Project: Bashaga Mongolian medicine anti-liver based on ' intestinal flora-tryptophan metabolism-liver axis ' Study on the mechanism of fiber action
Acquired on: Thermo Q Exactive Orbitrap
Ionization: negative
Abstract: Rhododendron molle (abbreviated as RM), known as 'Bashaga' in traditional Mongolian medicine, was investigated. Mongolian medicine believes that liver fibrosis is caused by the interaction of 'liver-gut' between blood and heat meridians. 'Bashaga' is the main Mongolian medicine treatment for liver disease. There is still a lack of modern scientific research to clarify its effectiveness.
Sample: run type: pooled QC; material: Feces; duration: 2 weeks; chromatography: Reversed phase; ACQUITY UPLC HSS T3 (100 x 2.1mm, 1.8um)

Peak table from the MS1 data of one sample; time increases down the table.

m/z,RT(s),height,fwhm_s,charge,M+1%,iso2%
399.2026,213,1.5e5,32,-,-,-
571.2182,213,1.4e5,8,-,-,-
569.2400,213,1.3e5,13,-,-,-
451.2006,213,1.3e5,25,-,-,-
331.0845,213,1.3e5,21,-,-,-
617.2995,213,1.1e5,32,-,-,-
359.1145,215,5.1e5,13,-,-,-
385.2234,215,5.1e5,23,-,-,-
299.1864,215,5.0e5,19,-,-,-
357.1920,215,4.9e5,28,-,-,-
365.2332,215,4.9e5,11,-,-,-
267.1603,215,4.7e5,21,-,-,-
297.1707,215,4.6e5,19,-,-,-
337.1660,215,4.5e5,15,-,-,-
424.2790,215,4.5e5,19,-,-,-
409.2234,215,4.0e5,24,-,-,-
525.3074,215,3.8e5,24,-,-,-
293.1067,215,3.8e5,13,-,-,-
551.3227,215,3.6e5,11,-,-,-
433.1508,215,3.6e5,9,-,-,-
509.3120,215,3.6e5,30,-,-,-
495.2962,215,3.6e5,23,-,-,-
489.2706,215,3.3e5,15,-,-,-
295.1186,215,3.3e5,15,-,-,-
279.0908,215,3.0e5,15,-,-,-
267.1237,215,3.0e5,15,-,-,-
430.2812,215,2.6e5,11,-,-,-
437.2541,215,2.5e5,24,-,-,-
371.2440,215,2.5e5,41,-,-,-
483.2065,215,2.4e5,13,-,-,-
537.3074,215,2.4e5,26,-,-,-
425.1852,215,2.4e5,38,-,-,-
263.1289,215,2.4e5,21,-,-,-
452.2505,215,2.3e5,32,-,-,-
409.2594,215,2.2e5,17,-,-,-
541.3387,215,2.2e5,19,-,-,-
439.2695,215,2.0e5,26,-,-,-
325.1315,215,2.0e5,17,-,-,-
390.2578,215,1.9e5,17,-,-,-
543.2633,215,1.8e5,41,-,-,-
499.3284,215,1.8e5,6,-,-,-
406.2084,215,1.8e5,17,-,-,-
289.1116,215,1.8e5,13,-,-,-
253.1445,215,1.7e5,21,-,-,-
643.3348,215,1.6e5,9,-,-,-
455.1749,215,1.5e5,19,-,-,-
419.2652,215,1.5e5,26,-,-,-
397.2231,215,1.5e5,19,-,-,-
353.1605,215,1.4e5,17,-,-,-
375.2388,215,1.4e5,15,-,-,-
450.2350,215,1.4e5,19,-,-,-
377.1623,215,1.3e5,15,-,-,-
555.2627,215,1.2e5,13,-,-,-
421.2811,215,1.2e5,21,-,-,-
470.2840,215,1.1e5,15,-,-,-
499.2007,215,9.8e4,28,-,-,-
535.2914,215,9.5e4,17,-,-,-
514.2835,217,4.7e5,9,-,-,-
279.1237,217,4.4e5,17,-,-,-
472.2452,217,4.2e5,9,-,-,-
419.1355,217,3.6e5,17,-,-,-
500.2980,217,3.3e5,13,-,-,-
373.1870,217,3.3e5,24,-,-,-
393.0651,217,3.1e5,9,-,-,-
408.2240,217,2.9e5,15,-,-,-
507.2969,217,2.8e5,21,-,-,-
343.1766,217,2.5e5,15,-,-,-
449.1453,217,2.5e5,9,-,-,-
569.3334,217,2.0e5,15,-,-,-
445.3284,217,1.9e5,9,-,-,-
259.1815,217,1.9e5,13,-,-,-
493.2805,217,1.8e5,17,-,-,-
557.2779,217,1.8e5,17,-,-,-
514.3467,217,1.7e5,19,-,-,-
561.2734,217,1.5e5,13,-,-,-
555.3172,217,1.4e5,32,-,-,-
325.1658,217,1.1e5,24,-,-,-
371.2075,217,1.0e5,21,-,-,-
132.8667,219,4.5e5,26,-,-,-
420.2143,219,3.6e5,15,-,-,-
135.9698,219,2.4e5,34,-,-,-
401.2182,221,4.6e5,34,-,-,-
235.0643,221,4.4e5,17,-,-,-
482.2610,221,3.8e5,13,-,-,-
395.2083,221,3.4e5,11,-,-,-
431.2292,221,3.2e5,9,-,-,-
134.8640,221,2.8e5,19,-,-,-
453.2629,221,2.3e5,30,-,-,-
445.2262,221,2.3e5,11,-,-,-
392.1828,221,2.1e5,9,-,-,-
379.1430,221,1.8e5,19,-,-,-
435.2751,221,1.8e5,13,-,-,-
197.1176,221,1.8e5,11,-,-,-
567.3537,221,1.7e5,11,-,-,-
413.2174,221,1.6e5,13,-,-,-
544.3136,221,1.3e5,15,-,-,-
436.2554,221,1.3e5,22,-,-,-
559.2578,221,1.2e5,47,-,-,-
428.2115,221,1.1e5,13,-,-,-
410.2269,221,1.1e5,15,-,-,-
